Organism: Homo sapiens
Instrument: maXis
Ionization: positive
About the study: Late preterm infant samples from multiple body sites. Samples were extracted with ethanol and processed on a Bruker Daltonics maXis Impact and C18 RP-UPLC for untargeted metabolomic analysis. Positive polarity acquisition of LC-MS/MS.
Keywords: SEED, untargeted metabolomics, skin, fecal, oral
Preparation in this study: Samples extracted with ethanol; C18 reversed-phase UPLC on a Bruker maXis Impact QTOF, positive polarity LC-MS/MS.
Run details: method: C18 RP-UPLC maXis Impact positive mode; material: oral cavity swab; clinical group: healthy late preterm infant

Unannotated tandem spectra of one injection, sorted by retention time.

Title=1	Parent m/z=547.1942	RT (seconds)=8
(233.079 13)
(337.105 100)
(338.108 21)

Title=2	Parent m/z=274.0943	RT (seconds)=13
(105.035 11)
(106.038 5)
(119.035 5)
(137.046 8)
(149.064 7)
(158.927 5)
(163.028 5)
(173.020 6)
(176.938 6)
(181.035 32)
(182.040 5)
(183.032 6)
(194.944 17)
(199.046 100)
(200.048 11)
(201.044 7)
(207.047 5)
(222.940 7)
(225.062 30)
(249.937 5)
(250.933 5)
(268.967 9)

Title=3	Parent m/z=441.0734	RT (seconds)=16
(80.949 66)
(82.946 25)
(135.003 22)
(173.029 14)
(177.003 16)
(183.049 26)
(189.006 12)
(192.056 21)
(195.012 23)
(200.046 14)
(203.053 100)
(213.021 15)
(225.031 24)
(245.052 23)
(255.072 15)
(261.011 25)
(261.109 19)
(263.065 17)
(281.071 13)
(305.075 14)
(337.104 19)
(365.106 20)

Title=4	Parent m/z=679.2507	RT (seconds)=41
(337.105 47)
(338.108 10)
(365.063 3)
(365.138 100)
(366.141 21)
(367.142 4)

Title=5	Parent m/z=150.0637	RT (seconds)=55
(77.039 17)
(95.050 35)
(96.053 6)
(105.036 100)
(106.042 5)

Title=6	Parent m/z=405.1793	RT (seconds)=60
(105.033 4)
(125.096 3)
(143.108 3)
(149.060 4)
(181.056 9)
(199.065 33)
(200.070 4)
(217.075 100)
(218.079 8)
(227.060 10)
(235.085 42)
(245.070 85)
(246.075 6)
(263.081 39)
(264.085 6)
(341.163 5)

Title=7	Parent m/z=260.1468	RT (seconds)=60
(105.035 6)
(109.044 5)
(118.047 19)
(125.096 20)
(127.052 15)
(143.107 13)
(144.063 16)
(145.016 6)
(151.072 8)
(162.080 13)
(163.005 7)
(163.030 6)
(171.087 100)
(173.050 11)
(178.999 7)
(180.092 67)
(181.053 7)
(199.065 28)
(215.023 7)
(217.075 52)
(218.079 7)
(235.084 9)

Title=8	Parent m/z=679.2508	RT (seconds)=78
(337.105 55)
(338.112 12)
(365.137 100)
(366.141 23)
(367.139 5)

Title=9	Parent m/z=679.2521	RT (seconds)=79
(337.106 48)
(338.107 15)
(365.136 100)
(366.139 20)
(367.145 3)

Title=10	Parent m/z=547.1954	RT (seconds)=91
(233.079 16)
(337.105 100)
(338.110 20)

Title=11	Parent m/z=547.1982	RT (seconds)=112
(233.080 11)
(337.106 100)
(338.109 17)
(339.110 4)

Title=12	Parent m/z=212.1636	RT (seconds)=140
(77.041 8)
(91.055 3)
(95.050 17)
(96.053 5)
(99.044 3)
(105.034 100)
(106.037 11)
(107.044 3)
(149.060 62)
(150.062 9)
